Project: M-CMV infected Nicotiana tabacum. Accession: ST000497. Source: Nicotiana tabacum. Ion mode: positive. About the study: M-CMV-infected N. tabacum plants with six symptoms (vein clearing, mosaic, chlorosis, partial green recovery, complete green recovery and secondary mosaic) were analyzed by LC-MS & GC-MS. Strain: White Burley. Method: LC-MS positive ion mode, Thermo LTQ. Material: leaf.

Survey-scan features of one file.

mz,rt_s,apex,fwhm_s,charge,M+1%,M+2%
480.2,214,2.6e4,2,-,-,-
292.3,214,2.3e4,2,-,-,-
523.6,214,2.2e4,1,-,-,-
290.1,214,1.7e4,2,-,-,-
345.6,214,1.6e4,2,-,-,-
178.1,214,4.3e4,2,-,-,-
344.3,214,3.9e4,3,1,36,-
839.1,214,2.7e4,2,1,70,-
320.2,214,2.4e4,3,-,-,-
294.1,214,1.3e4,4,-,-,-
347.1,215,2.3e4,3,-,-,-
355.4,215,2.0e4,2,-,-,-
296.8,215,1.5e4,4,-,-,-
346.3,215,1.4e4,7,-,-,-
412.3,215,2.7e4,4,-,-,-
313.2,215,2.7e4,3,-,-,-
333.3,215,2.0e4,3,-,-,-
227.2,215,1.7e4,3,-,-,-
461.0,215,1.7e4,4,-,-,-
411.4,215,4.6e4,2,-,-,-
316.4,215,3.4e4,4,-,-,-
406.2,215,3.4e4,3,-,-,-
220.2,215,2.8e4,4,-,-,-
614.3,215,2.4e4,2,-,-,-
300.3,215,2.2e4,1,-,-,-
293.3,215,2.1e4,2,-,-,-
759.8,215,1.9e4,3,-,-,-
338.1,215,1.9e4,4,-,-,-
337.3,215,1.9e4,5,-,-,-
712.4,215,1.8e4,4,-,-,-
617.4,215,1.7e4,4,-,-,-
564.3,215,1.7e4,3,-,-,-
429.4,215,1.5e4,6,-,-,-
486.3,215,1.3e4,5,-,-,-
612.0,216,6.7e4,3,-,-,-
316.1,216,5.3e4,2,-,-,-
579.1,216,5.2e4,2,1,51,-
235.0,216,4.7e4,3,-,-,-
597.3,216,4.2e4,3,-,-,-
375.6,216,4.2e4,4,-,-,-
599.1,216,3.3e4,2,1,28,-
414.4,216,3.1e4,3,-,-,-
613.3,216,3.0e4,4,-,-,-
314.2,216,2.8e4,3,-,-,-
581.1,216,2.7e4,2,-,-,-
289.2,216,2.6e4,1,-,-,-
449.6,216,2.5e4,3,-,-,-
517.5,216,2.2e4,4,-,-,-
358.3,216,1.9e4,4,-,-,-
253.4,216,1.7e4,3,-,-,-
229.1,216,1.7e4,2,-,-,-
601.3,216,1.5e4,3,-,-,-
423.4,216,1.5e4,4,-,-,-
276.0,216,1.5e4,4,-,-,-
493.7,216,1.5e4,1,-,-,-
533.5,216,1.5e4,5,-,-,-
468.7,216,1.4e4,2,-,-,-
439.3,216,1.3e4,2,-,-,-
447.1,216,6.4e4,3,-,-,-
417.3,216,4.5e4,2,-,-,-
331.2,216,3.9e4,4,-,-,-
317.2,216,3.6e4,2,-,-,-
343.0,216,3.5e4,3,-,-,-
332.3,216,3.5e4,2,-,-,-
407.6,216,3.2e4,2,-,-,-
578.4,216,2.5e4,3,-,-,-
329.5,216,2.3e4,3,-,-,-
474.6,216,2.3e4,3,-,-,-
284.1,216,2.2e4,2,-,-,-
510.3,216,1.6e4,3,-,-,-
644.4,216,1.4e4,3,-,-,-
464.8,216,1.3e4,13,-,-,-
610.3,216,6.7e4,3,-,-,-
413.2,216,6.2e4,2,-,-,-
446.1,216,6.0e4,3,-,-,-
449.0,216,5.6e4,4,-,-,-
134.0,216,5.6e4,6,-,-,-
165.2,216,5.4e4,3,-,-,-
420.4,216,5.2e4,2,1,37,-
598.1,216,5.1e4,2,-,-,-
448.1,216,4.5e4,3,-,-,-
359.3,216,4.4e4,2,-,-,-
338.4,216,2.8e4,2,-,-,-
240.1,216,2.7e4,3,-,-,-
474.3,216,2.2e4,2,-,-,-
456.4,216,2.0e4,3,-,-,-
468.1,216,1.9e4,5,-,-,-
354.3,216,1.8e4,3,-,-,-
451.8,216,1.8e4,4,-,-,-
221.1,216,1.8e4,3,-,-,-
718.5,216,1.7e4,3,-,-,-
758.4,216,1.7e4,4,-,-,-
318.2,216,1.6e4,4,-,-,-
369.3,216,1.6e4,3,-,-,-
444.3,216,1.5e4,5,-,-,-
256.2,216,1.4e4,6,-,-,-
433.5,216,1.4e4,3,-,-,-
430.9,216,1.4e4,4,-,-,-
618.3,216,1.4e4,2,-,-,-
590.3,216,1.4e4,4,-,-,-
296.2,216,1.3e4,2,-,-,-
496.3,216,1.3e4,5,-,-,-
610.0,217,5.7e4,3,-,-,-
445.1,217,4.9e4,3,-,-,-
228.0,217,3.9e4,3,-,-,-
381.1,217,3.6e4,3,-,-,-
405.1,217,3.4e4,3,-,-,-
342.3,217,3.4e4,3,-,-,-
302.2,217,2.8e4,3,-,-,-
339.6,217,2.5e4,2,-,-,-
593.0,217,2.4e4,3,-,-,-
268.0,217,2.3e4,4,-,-,-
616.2,217,2.2e4,2,-,-,-
422.3,217,2.1e4,4,-,-,-
639.5,217,1.9e4,3,-,-,-
472.8,217,1.9e4,2,-,-,-
340.3,217,1.7e4,3,-,-,-
303.4,217,1.6e4,6,-,-,-
903.6,217,1.6e4,2,1,50,-
615.3,217,1.5e4,5,-,-,-
466.3,217,1.5e4,2,-,-,-
297.0,217,2.3e4,3,-,-,-
609.3,217,2.3e4,3,-,-,-
140.1,217,1.9e4,2,-,-,-
374.3,217,1.4e4,5,-,-,-
459.6,217,1.4e4,9,-,-,-
841.4,218,4.0e4,2,1,56,-
285.2,218,2.5e4,3,-,-,-
311.9,218,1.8e4,2,-,-,-
335.0,218,1.7e4,4,-,-,-
404.1,218,1.7e4,3,-,-,-
409.4,218,1.5e4,2,-,-,-
487.4,218,1.4e4,5,-,-,-
887.0,218,1.3e4,4,-,-,-
357.3,218,4.2e4,2,-,-,-
722.4,218,4.0e4,2,1,47,29
716.7,218,2.9e4,2,1,43,-
699.5,218,1.9e4,2,-,-,-
475.4,218,1.5e4,5,-,-,-
462.6,218,1.3e4,4,-,-,-
226.2,219,2.3e4,7,-,-,-
241.2,219,2.1e4,5,-,-,-
415.1,219,5.7e4,2,1,27,-
286.6,219,2.1e4,4,-,-,-
299.2,219,4.3e4,2,-,-,-
86.3,219,3.5e4,12,-,-,-
174.2,219,3.5e4,3,-,-,-
94.0,219,2.4e4,4,-,-,-
260.1,219,2.1e4,2,-,-,-
327.3,220,2.8e4,2,-,-,-
300.2,220,2.5e4,5,-,-,-
535.9,220,1.5e4,3,-,-,-
750.2,220,3.5e4,2,1,40,-
334.1,221,1.7e4,2,-,-,-
264.1,221,1.6e4,3,-,-,-
321.2,221,1.4e4,3,-,-,-
406.2,221,4.3e4,3,1,27,-
411.3,221,3.9e4,2,-,-,-
541.3,221,2.5e4,3,1,42,23
325.3,221,1.7e4,4,-,-,-
378.2,221,4.1e4,3,-,-,-
306.3,221,3.7e4,4,1,33,21
845.6,221,2.9e4,2,1,48,27
841.3,221,2.7e4,2,-,-,-
230.1,221,2.3e4,3,-,-,-
379.3,222,5.3e4,3,1,32,13
686.3,222,4.1e4,3,1,36,-
822.5,222,2.7e4,2,-,-,-
364.3,222,2.1e4,8,-,-,-
377.3,222,1.8e4,4,-,-,-
468.2,222,2.4e4,4,-,-,-
434.4,222,1.5e4,3,-,-,-
236.1,223,6.1e4,3,-,-,-
162.1,223,2.8e4,11,-,-,-
145.0,223,2.7e4,5,-,-,-
480.2,223,1.8e4,4,-,-,-
467.6,223,1.8e4,3,-,-,-
272.1,223,1.7e4,10,-,-,-
405.3,223,2.2e4,3,-,-,-
659.3,223,2.1e4,3,1,53,-
469.6,223,1.6e4,4,-,-,-
759.8,223,1.5e4,4,-,-,-
319.3,223,1.5e4,2,-,-,-
470.3,223,1.3e4,4,-,-,-
390.0,224,2.0e4,2,-,-,-
472.3,224,1.9e4,6,-,-,-
477.1,224,1.8e4,2,1,42,-
326.1,224,1.4e4,3,-,-,-
273.3,224,1.4e4,7,-,-,-
340.3,224,1.3e4,2,-,-,-
194.1,224,2.8e4,8,-,-,-
474.4,224,1.3e4,7,-,-,-
387.3,225,6.9e4,3,-,-,-
386.4,225,2.9e4,2,-,-,-
456.4,225,1.9e4,5,-,-,-
209.2,225,5.9e4,2,-,-,-
758.0,225,4.4e4,3,-,-,-
762.5,225,4.0e4,2,-,-,-
455.5,225,2.4e4,3,-,-,-
517.0,225,2.1e4,3,-,-,-
